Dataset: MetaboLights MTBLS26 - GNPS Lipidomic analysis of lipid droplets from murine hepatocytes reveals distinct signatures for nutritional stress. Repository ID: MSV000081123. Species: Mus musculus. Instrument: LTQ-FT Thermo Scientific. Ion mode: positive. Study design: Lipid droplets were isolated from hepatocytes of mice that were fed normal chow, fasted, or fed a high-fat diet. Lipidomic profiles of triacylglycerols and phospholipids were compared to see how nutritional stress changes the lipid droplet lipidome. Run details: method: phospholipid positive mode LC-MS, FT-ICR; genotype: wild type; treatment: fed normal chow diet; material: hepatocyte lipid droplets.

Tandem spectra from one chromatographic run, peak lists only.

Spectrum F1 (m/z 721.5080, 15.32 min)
m/z	intensity
184.0623	1000
185.1431	101
238.0553	25
239.9974	34
331.7833	27
430.4546	15
447.2182	31
449.3203	41
475.4106	23
562.3962	28
577.6732	59
578.5275	115
579.4695	766
580.3912	120
580.9367	135
593.8911	60
613.3171	52
653.6011	27
663.5676	458
664.4079	39
675.5070	35
704.4178	49

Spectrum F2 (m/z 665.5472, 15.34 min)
m/z	intensity
309.1887	22
311.3741	18
327.3197	11
329.1848	24
337.3520	13
339.2763	13
351.2641	10
352.3441	17
353.2431	20
359.3168	26
385.1863	13
408.2469	14
409.2497	15
552.1671	99
553.1808	202
608.2571	229
609.2395	1000

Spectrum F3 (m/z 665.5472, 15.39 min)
m/z	intensity
310.2751	13
311.3851	24
312.3708	11
329.2181	14
337.3705	13
351.1284	13
352.2372	19
353.2583	23
359.2427	27
361.3375	10
385.2545	15
407.0930	12
408.2737	19
409.3143	25
496.2906	10
497.2724	16
552.2572	160
553.2481	201
608.2990	190
609.2676	1000

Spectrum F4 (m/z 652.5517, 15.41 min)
m/z	intensity
199.0206	132
270.1596	204
287.2155	99
288.2419	517
289.3524	214
290.2146	231
297.2429	280
327.2185	158
328.0765	973
329.2655	829
330.3257	429
353.1810	291
355.1991	122
381.3691	133
463.4431	1000
488.3365	134
489.3158	570
490.3590	344
577.9227	157
617.5547	221
634.3967	228
635.4879	576

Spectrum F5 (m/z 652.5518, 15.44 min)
m/z	intensity
269.3195	136
270.1512	104
283.2695	329
288.2618	316
289.0827	334
297.2141	195
311.3148	197
327.0673	771
328.2894	751
339.3201	92
353.2379	290
366.3662	118
463.3561	1000
488.4211	182
489.4217	348
490.4357	671
491.4556	361
607.3394	108
616.6180	116
617.6506	128
634.3119	871
635.4913	748

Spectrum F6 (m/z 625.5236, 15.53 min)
m/z	intensity
201.1012	16
245.1628	21
263.2162	59
264.2939	26
327.1924	446
328.1746	249
463.3133	845
464.2913	1000
590.3109	11
607.3292	26
608.3123	49

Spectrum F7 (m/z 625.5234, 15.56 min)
m/z	intensity
201.1473	10
263.1628	36
264.2383	25
327.1977	286
328.1819	256
463.3410	327
464.3137	1000
590.4741	11
608.2885	55

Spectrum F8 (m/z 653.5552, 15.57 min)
m/z	intensity
201.1715	59
327.2084	155
349.2133	148
487.3667	73
509.2760	1000

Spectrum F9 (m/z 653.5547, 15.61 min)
m/z	intensity
201.1672	34
311.2824	14
327.2418	145
349.2119	180
367.3999	13
487.3648	44
509.2590	1000
635.6749	11
636.3781	24

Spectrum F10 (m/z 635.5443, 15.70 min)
m/z	intensity
337.3303	114
339.3733	57
340.2727	16
437.1394	32
498.3216	32
548.2728	13
600.3425	161
618.5466	1000

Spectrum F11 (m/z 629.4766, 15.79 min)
m/z	intensity
303.1562	18
327.1446	43
349.1578	168
463.2829	226
484.7667	34
485.2771	1000

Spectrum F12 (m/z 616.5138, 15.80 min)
m/z	intensity
185.1818	33
261.0000	24
277.1818	21
287.3174	41
304.3125	144
311.1818	22
313.3262	59
314.2728	145
321.0358	60
335.1818	24
336.4109	207
340.3121	64
357.0833	90
358.8137	281
359.3558	1000
360.2363	783
361.3979	144
416.4061	80
444.8182	28
481.5455	24
573.3183	40
598.7792	134

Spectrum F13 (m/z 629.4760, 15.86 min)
m/z	intensity
303.1758	20
327.1714	40
349.1349	146
463.2939	256
484.6761	13
485.2643	1000

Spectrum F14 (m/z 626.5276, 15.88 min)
m/z	intensity
201.1170	11
246.1924	15
263.2056	37
264.1871	30
265.2158	18
327.1697	195
328.2009	275
329.2680	203
463.3224	209
464.3055	678
465.3110	1000
591.3025	20
609.3683	68

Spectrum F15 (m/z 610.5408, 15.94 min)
m/z	intensity
221.1591	33
263.2058	25
267.0335	75
281.0615	77
283.3156	16
311.3084	40
313.1948	331
325.3735	11
331.0402	14
337.1879	222
339.1982	38
354.9796	1000
370.9461	46
415.1129	16
503.0665	13
575.4147	305
576.8834	28
591.5684	21
592.5014	80
593.2848	117

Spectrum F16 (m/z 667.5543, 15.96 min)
m/z	intensity
215.2598	20
265.2104	29
269.2130	57
289.3466	24
293.1773	236
311.2261	1000
312.3817	166
327.2540	28
329.2163	42
339.3176	376
367.2851	70
368.3292	21
383.1971	40
384.3382	34
385.3508	185
485.3636	18
509.3589	82
523.3105	62
555.3483	23
575.6120	82
598.9028	21
649.5327	292

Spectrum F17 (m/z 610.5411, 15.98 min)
m/z	intensity
221.0962	61
245.2730	20
263.2984	62
266.9633	90
281.1286	83
311.2241	83
313.1862	814
331.2191	21
337.1888	482
339.3087	111
354.9993	1000
371.0145	59
415.1095	13
575.4109	746
576.9700	19
591.4626	77
592.5915	173
593.3424	262

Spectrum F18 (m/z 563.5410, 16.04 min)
m/z	intensity
265.3244	21
282.3156	18
285.1516	47
299.2470	55
304.3123	316
307.1218	962
318.0840	118
341.0813	33
356.2247	17
358.8655	16
450.3190	38
471.5020	25
494.7741	14
495.4193	25
500.6796	28
502.4998	27
528.4026	1000
529.0000	14
544.8879	61
545.6669	407
546.2886	160

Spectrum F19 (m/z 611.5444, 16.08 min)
m/z	intensity
221.0808	68
267.1396	74
268.1044	46
281.1258	76
282.2083	63
283.2133	48
311.2878	31
312.2826	40
313.1994	356
314.3028	384
337.2388	199
338.3369	242
339.2778	44
340.3525	57
354.9684	715
355.9519	1000
371.1320	31
371.9517	78
576.3987	801
592.4075	58
593.5546	170
594.4511	258

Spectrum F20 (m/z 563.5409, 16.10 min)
m/z	intensity
145.0936	24
213.2349	20
267.3214	13
280.3287	13
285.2363	54
304.3406	243
307.1636	812
318.2203	44
324.0497	14
362.3091	13
471.3669	27
475.4552	36
493.5865	11
528.4190	1000
530.8676	13
544.0118	34
544.5934	18
545.6146	133
546.1972	84
548.5925	15

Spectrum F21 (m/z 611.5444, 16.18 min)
m/z	intensity
221.1213	74
222.2213	41
264.1972	23
267.0168	92
268.1052	61
280.9545	57
282.0163	77
313.2310	326
314.2336	193
337.3115	107
338.1821	137
339.2173	33
340.2209	51
355.0051	638
355.9892	1000
371.0648	28
371.8520	58
379.2930	23
576.4295	348
577.9043	33
593.4930	84
594.3900	173

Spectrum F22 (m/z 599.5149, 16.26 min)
m/z	intensity
145.0693	30
171.1270	30
175.1185	24
185.1629	26
189.1910	16
203.2432	38
239.0750	22
267.3371	24
269.2621	167
285.1001	110
287.1705	86
313.2181	1000
325.2682	33
327.2468	94
328.1790	74
343.2395	58
437.2971	175
438.3087	324
507.4867	21
581.0164	27
581.8304	27
582.4304	16

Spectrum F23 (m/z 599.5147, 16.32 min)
m/z	intensity
159.1950	17
161.1899	12
171.1651	21
185.2099	33
199.1761	22
203.2060	27
213.2416	15
259.2941	15
269.2402	153
285.3256	75
287.2592	104
313.2167	1000
327.1818	103
328.2878	64
343.2045	64
359.2736	13
367.3055	30
437.3339	175
438.2888	281
507.5496	33
581.3973	24
582.3531	48

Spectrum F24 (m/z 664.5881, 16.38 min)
m/z	intensity
314.3366	20
327.1089	10
337.3815	17
340.3649	33
341.2362	49
342.2780	25
352.3425	13
363.2033	13
365.2170	21
366.2924	13
551.3278	139
552.3097	210
595.6462	11
601.5014	59
607.2224	325
608.2434	1000
619.4691	42
628.5575	70
629.6065	17
646.4452	320
647.5374	74

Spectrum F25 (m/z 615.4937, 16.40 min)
m/z	intensity
277.2702	14
279.2636	10
283.1345	14
303.1050	179
305.1435	13
311.2005	30
313.3294	142
333.1303	70
335.1723	131
337.2801	190
339.3275	27
341.2526	18
359.1764	1000
361.1630	84
425.4879	11
454.4917	17
596.3399	11
597.4344	15
598.4031	15

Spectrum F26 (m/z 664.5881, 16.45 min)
m/z	intensity
325.1913	12
341.3852	20
365.3262	23
367.4125	27
407.3606	12
495.3574	17
505.4436	11
551.1927	103
552.2664	243
601.5466	88
607.1351	267
608.2408	1000
608.8182	10
619.4485	44
628.8013	21
629.5798	47
646.3982	82
647.4725	98

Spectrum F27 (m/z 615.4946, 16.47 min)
m/z	intensity
279.0924	12
303.1407	240
305.2548	12
311.2558	12
313.1791	141
333.2314	43
335.2656	127
337.3415	227
339.3157	41
341.2643	18
358.7371	35
359.2404	1000
361.3163	72
454.4944	15
551.5933	11

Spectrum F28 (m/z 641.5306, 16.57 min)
m/z	intensity
303.1578	273
305.2437	91
327.3251	15
337.2073	188
339.2163	243
341.1474	144
342.1844	50
343.2885	14
359.1571	1000
361.1746	402
367.3689	30
368.3767	15
383.2079	22
383.7802	11
384.3493	25
385.3580	27
465.3951	31
466.4537	11
479.4024	13
605.4234	16
623.2775	38
624.0864	17

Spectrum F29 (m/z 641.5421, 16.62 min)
m/z	intensity
284.3071	11
303.1268	293
305.1848	53
337.2061	233
339.2807	208
341.1903	114
341.9407	12
359.1627	1000
361.1819	311
367.2898	45
368.3339	22
384.3153	28
385.2971	36
464.4667	17
465.2609	23
479.3802	19
578.0896	11
606.6865	10
622.7771	10
623.3790	25
623.9368	11

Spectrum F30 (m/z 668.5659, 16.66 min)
m/z	intensity
283.2499	386
311.2275	1000
312.3524	665
313.3893	391
321.2280	35
329.4015	60
340.3610	82
352.4044	37
361.3788	88
369.3622	467
385.2654	122
387.0924	43
395.3631	299
397.0850	61
451.3636	20
479.4546	20
493.3199	96
527.0381	37
549.3500	205
605.3222	36
622.6733	54
650.8979	150
